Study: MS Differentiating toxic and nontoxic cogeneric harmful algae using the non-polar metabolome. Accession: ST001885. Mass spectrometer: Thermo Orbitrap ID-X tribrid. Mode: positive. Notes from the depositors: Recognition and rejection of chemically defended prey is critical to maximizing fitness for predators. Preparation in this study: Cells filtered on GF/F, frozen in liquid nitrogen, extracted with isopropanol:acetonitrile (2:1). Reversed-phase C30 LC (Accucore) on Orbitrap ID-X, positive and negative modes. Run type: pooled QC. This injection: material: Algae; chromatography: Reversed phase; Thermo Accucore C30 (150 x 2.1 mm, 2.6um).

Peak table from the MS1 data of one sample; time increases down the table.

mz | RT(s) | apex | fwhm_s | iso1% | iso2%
849.774 | 491 | 1.1e6 | 5 | - | -
730.666 | 491 | 9.5e5 | 4 | - | -
742.674 | 491 | 8.9e5 | 6 | 65 | -
876.802 | 491 | 7.3e5 | 6 | - | -
1192.939 | 491 | 7.3e5 | 6 | - | -
1661.500 | 491 | 6.8e5 | 4 | 135 | -
1655.418 | 491 | 6.5e5 | 6 | - | -
903.732 | 491 | 5.6e5 | 5 | - | -
825.694 | 491 | 3.3e6 | 6 | 54 | 20
1114.901 | 491 | 1.5e6 | 7 | - | -
982.822 | 491 | 1.2e6 | 4 | 72 | -
1203.914 | 491 | 1.1e6 | 4 | 48 | -
894.812 | 491 | 8.4e5 | 3 | 71 | -
1664.497 | 491 | 5.5e5 | 3 | 60 | -
1053.788 | 492 | 1.2e6 | 4 | 75 | 35
958.822 | 492 | 1.1e6 | 4 | 84 | -
492.405 | 493 | 1.8e6 | 4 | 37 | -
1190.932 | 493 | 1.7e6 | 7 | 85 | -
1214.932 | 493 | 1.2e6 | 7 | 84 | -
1556.367 | 493 | 8.6e5 | 3 | - | -
835.758 | 493 | 6.0e5 | 2 | - | -
1865.563 | 493 | 5.9e5 | 3 | 137 | -
1821.496 | 493 | 5.6e5 | 2 | 149 | -
1794.485 | 494 | 4.2e6 | 4 | 157 | -
877.726 | 494 | 3.5e6 | 4 | 65 | 17
954.791 | 494 | 2.7e6 | 4 | 76 | -
972.801 | 494 | 1.9e6 | 5 | 66 | -
901.805 | 494 | 1.6e6 | 5 | 39 | -
900.799 | 494 | 1.6e6 | 3 | 64 | 40
1782.475 | 494 | 1.2e6 | 7 | 97 | -
928.833 | 494 | 1.2e6 | 7 | 56 | -
1115.904 | 494 | 1.1e6 | 9 | - | -
968.865 | 494 | 8.2e5 | 2 | - | -
914.818 | 494 | 7.0e5 | 2 | - | -
904.776 | 495 | 1.3e6 | 3 | 48 | -
977.836 | 495 | 1.3e6 | 6 | - | -
952.817 | 495 | 1.1e6 | 7 | - | -
1167.936 | 495 | 8.4e5 | 13 | - | -
955.764 | 495 | 7.7e5 | 10 | - | -
1004.864 | 495 | 7.1e5 | 5 | - | -
1605.380 | 495 | 5.5e5 | 3 | - | -
1701.490 | 495 | 4.1e6 | 3 | 123 | 70
1675.475 | 495 | 2.8e6 | 4 | 98 | 62
1881.576 | 495 | 8.0e5 | 9 | - | -
965.836 | 495 | 7.7e5 | 6 | - | -
910.787 | 495 | 6.1e5 | 7 | - | -
900.802 | 496 | 2.4e6 | 3 | - | -
1088.885 | 496 | 1.3e6 | 9 | 72 | -
945.859 | 496 | 1.2e6 | 6 | - | -
1699.476 | 496 | 1.1e6 | 3 | - | -
887.781 | 496 | 6.6e5 | 5 | - | -
936.801 | 496 | 6.5e5 | 7 | - | -
1858.508 | 496 | 6.2e5 | 3 | - | -
856.776 | 496 | 3.9e6 | 4 | 55 | -
978.848 | 496 | 3.1e6 | 6 | 63 | -
173.448 | 496 | 1.7e6 | 7 | - | -
976.833 | 496 | 1.6e6 | 6 | - | -
952.826 | 496 | 1.5e6 | 6 | - | -
577.519 | 496 | 1.4e6 | 5 | 60 | -
1879.569 | 496 | 1.2e6 | 2 | - | -
573.488 | 496 | 1.1e6 | 4 | - | -
902.818 | 496 | 8.5e5 | 7 | - | -
943.715 | 496 | 7.3e5 | 8 | - | -
905.759 | 496 | 5.6e5 | 3 | - | -
964.816 | 497 | 1.5e6 | 2 | - | -
551.503 | 497 | 1.4e6 | 4 | - | -
1756.462 | 497 | 1.1e6 | 7 | 125 | -
1762.531 | 497 | 1.1e6 | 4 | - | -
963.812 | 497 | 1.1e6 | 5 | - | -
938.817 | 497 | 7.6e5 | 6 | - | -
1850.659 | 497 | 6.3e5 | 5 | - | -
624.507 | 497 | 6.1e5 | 6 | - | -
173.449 | 497 | 1.9e6 | 7 | - | -
1806.478 | 497 | 1.5e6 | 6 | - | -
808.739 | 497 | 1.4e6 | 4 | 62 | -
623.503 | 497 | 9.0e5 | 5 | - | -
903.821 | 497 | 8.9e5 | 4 | - | -
951.821 | 498 | 3.8e6 | 6 | 39 | -
1735.518 | 498 | 1.0e6 | 3 | - | -
1730.447 | 498 | 7.2e5 | 7 | 141 | -
1832.493 | 499 | 1.4e6 | 6 | 123 | -
964.833 | 499 | 1.3e6 | 6 | - | -
940.833 | 499 | 9.7e5 | 3 | 61 | -
995.729 | 499 | 5.8e5 | 4 | - | -
1807.482 | 499 | 2.1e6 | 5 | 83 | 28
1152.896 | 499 | 2.0e6 | 8 | 90 | 33
1216.948 | 499 | 2.0e6 | 6 | - | -
958.822 | 499 | 1.5e6 | 3 | - | -
392.288 | 499 | 1.3e6 | 11 | - | -
1738.517 | 499 | 1.0e6 | 3 | - | -
782.724 | 499 | 1.0e6 | 6 | 64 | -
1050.849 | 500 | 1.2e6 | 4 | 64 | -
1780.461 | 500 | 7.6e5 | 6 | 132 | -
978.885 | 500 | 6.2e5 | 3 | 74 | -
879.886 | 500 | 6.4e5 | 4 | 49 | -
792.781 | 500 | 6.1e5 | 4 | - | -
908.807 | 501 | 3.0e6 | 4 | 66 | 25
1044.895 | 501 | 2.9e6 | 4 | 72 | -
1192.948 | 501 | 1.7e6 | 7 | 98 | 57
1217.951 | 501 | 1.7e6 | 9 | 45 | -
